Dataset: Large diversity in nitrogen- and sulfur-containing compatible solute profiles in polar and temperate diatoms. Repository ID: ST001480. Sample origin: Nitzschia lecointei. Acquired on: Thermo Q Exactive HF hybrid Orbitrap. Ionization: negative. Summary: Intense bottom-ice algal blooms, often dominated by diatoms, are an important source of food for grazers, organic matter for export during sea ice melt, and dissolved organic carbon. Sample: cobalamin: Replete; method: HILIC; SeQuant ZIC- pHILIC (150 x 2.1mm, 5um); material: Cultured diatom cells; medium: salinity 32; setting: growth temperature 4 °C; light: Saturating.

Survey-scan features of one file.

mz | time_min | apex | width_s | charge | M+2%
96.968 | 15.19 | 1.3e5 | 8 | - | -
227.466 | 15.20 | 2.0e5 | 22 | - | -
96.056 | 15.20 | 1.4e5 | 18 | - | -
114.935 | 15.20 | 1.4e5 | 7 | - | -
138.030 | 15.20 | 1.3e5 | 6 | - | -
87.019 | 15.23 | 1.2e5 | 10 | - | -
73.028 | 15.25 | 9.8e4 | 9 | - | -
214.080 | 15.26 | 1.9e5 | 9 | - | -
201.078 | 15.26 | 1.7e5 | 5 | - | -
143.107 | 15.26 | 1.4e5 | 22 | - | -
185.083 | 15.26 | 1.1e5 | 13 | - | -
198.078 | 15.28 | 3.0e5 | 10 | - | -
61.027 | 15.28 | 2.8e5 | 16 | - | -
173.083 | 15.28 | 2.6e5 | 10 | - | -
60.980 | 15.28 | 2.3e5 | 13 | - | -
146.035 | 15.28 | 1.4e5 | 7 | - | -
117.928 | 15.28 | 1.4e5 | 6 | - | -
210.078 | 15.28 | 1.3e5 | 6 | - | -
228.070 | 15.28 | 9.9e4 | 6 | - | -
112.998 | 15.29 | 1.4e5 | 30 | - | -
115.003 | 15.29 | 1.1e5 | 9 | - | -
157.012 | 15.29 | 1.0e5 | 18 | - | -
164.082 | 15.29 | 9.2e4 | 6 | - | -
259.023 | 15.31 | 1.3e5 | 11 | - | -
60.974 | 15.33 | 1.2e5 | 9 | - | -
99.925 | 15.33 | 9.9e4 | 7 | - | -
191.057 | 15.33 | 9.2e4 | 6 | - | -
292.650 | 15.34 | 2.8e5 | 17 | - | -
255.233 | 15.36 | 3.8e5 | 62 | - | -
190.974 | 15.36 | 1.4e5 | 33 | - | -
110.024 | 15.36 | 9.8e4 | 4 | - | -
165.077 | 15.37 | 1.0e5 | 5 | - | -
152.917 | 15.37 | 9.5e4 | 6 | - | -
96.976 | 15.37 | 9.3e4 | 7 | - | -
171.011 | 15.39 | 1.1e5 | 47 | - | -
237.125 | 15.39 | 1.0e5 | 11 | - | -
61.027 | 15.40 | 2.9e5 | 8 | - | -
102.055 | 15.40 | 9.4e4 | 6 | - | -
227.469 | 15.42 | 1.8e5 | 32 | - | -
108.056 | 15.42 | 1.2e5 | 9 | - | -
